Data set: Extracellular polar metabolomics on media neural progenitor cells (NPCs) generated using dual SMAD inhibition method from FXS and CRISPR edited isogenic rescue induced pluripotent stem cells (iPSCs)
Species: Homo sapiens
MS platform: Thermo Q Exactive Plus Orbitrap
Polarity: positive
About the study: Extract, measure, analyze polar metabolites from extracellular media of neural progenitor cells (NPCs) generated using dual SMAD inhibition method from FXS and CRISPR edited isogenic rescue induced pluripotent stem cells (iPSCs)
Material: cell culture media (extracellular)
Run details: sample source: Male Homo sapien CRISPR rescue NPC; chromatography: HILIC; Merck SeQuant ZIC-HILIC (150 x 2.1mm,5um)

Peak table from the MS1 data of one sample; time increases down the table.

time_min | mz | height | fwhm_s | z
4.37 | 148.116 | 8.7e4 | 56 | -
4.37 | 195.088 | 7.5e4 | 23 | -
4.37 | 215.139 | 6.7e4 | 7 | -
4.37 | 160.076 | 6.3e4 | 9 | -
4.37 | 156.138 | 5.5e4 | 17 | -
4.37 | 206.092 | 5.5e4 | 11 | -
4.39 | 113.071 | 4.1e5 | 178 | -
4.39 | 167.081 | 2.8e5 | 66 | -
4.39 | 137.059 | 2.2e5 | 93 | -
4.39 | 136.087 | 2.2e5 | 100 | -
4.39 | 153.066 | 1.9e5 | 86 | -
4.39 | 112.039 | 1.8e5 | 89 | -
4.39 | 128.082 | 1.0e5 | 87 | -
4.39 | 185.128 | 1.0e5 | 140 | -
4.39 | 165.066 | 9.6e4 | 116 | -
4.39 | 156.077 | 8.4e4 | 40 | -
4.39 | 176.107 | 7.1e4 | 10 | -
4.39 | 181.108 | 6.6e4 | 47 | -
4.39 | 136.067 | 6.5e4 | 57 | -
4.39 | 227.102 | 6.3e4 | 29 | -
4.39 | 96.064 | 6.3e4 | 19 | -
4.39 | 170.092 | 5.5e4 | 14 | -
4.41 | 150.077 | 3.8e5 | 45 | -
4.41 | 140.082 | 2.9e5 | 99 | -
4.41 | 141.066 | 2.4e5 | 102 | -
4.41 | 154.097 | 2.1e5 | 135 | -
4.41 | 163.098 | 1.6e5 | 106 | -
4.41 | 217.118 | 1.3e5 | 23 | -
4.41 | 303.123 | 8.0e4 | 19 | -
4.41 | 207.124 | 7.8e4 | 20 | -
4.41 | 136.056 | 7.6e4 | 45 | -
4.41 | 157.045 | 5.1e4 | 17 | -
4.44 | 184.097 | 3.3e5 | 24 | -
4.44 | 155.081 | 2.6e5 | 159 | -
4.44 | 105.111 | 2.3e5 | 92 | -
4.44 | 126.074 | 2.1e5 | 130 | -
4.44 | 189.123 | 2.1e5 | 67 | -
4.44 | 194.092 | 1.7e5 | 149 | -
4.44 | 118.082 | 1.5e5 | 83 | -
4.44 | 182.092 | 1.0e5 | 158 | -
